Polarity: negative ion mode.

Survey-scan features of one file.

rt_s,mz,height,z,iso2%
6,144.898,1.4e1,-,-
7,116.930,9.1e0,-,-
7,238.864,5.1e0,-,-
9,304.786,2.0e1,-,-
10,394.823,7.1e0,-,-
11,137.012,1.6e1,-,-
11,360.708,7.1e0,-,-
11,217.831,6.1e0,-,-
12,307.786,1.9e1,-,-
13,102.950,9.9e0,-,-
13,525.711,4.1e0,-,-
13,872.472,3.0e0,-,-
16,184.896,8.1e0,-,-
16,643.654,3.0e0,-,-
17,391.835,7.1e0,-,-
18,240.869,1.4e1,-,-
18,148.903,1.3e1,-,-
18,258.819,8.1e0,-,-
20,396.845,6.1e0,-,-
20,242.868,5.1e0,-,-
22,303.786,1.6e1,-,-
22,401.795,8.2e0,-,-
22,481.734,5.1e0,-,-
23,305.780,2.1e1,-,-
23,145.898,1.2e1,-,-
23,538.718,8.1e0,-,-
23,103.921,7.1e0,-,-
23,174.861,5.1e0,-,-
23,441.669,4.1e0,-,-
23,233.829,3.0e0,-,-
26,240.861,1.1e1,-,-
28,365.729,9.4e0,-,-
28,238.825,4.1e0,-,-
30,142.898,1.5e1,-,-
30,163.889,7.1e0,-,-
30,166.892,6.1e0,-,-
30,186.899,3.0e0,-,-
31,122.970,2.0e1,-,-
31,454.775,8.1e0,-,-
31,238.870,8.1e0,-,-
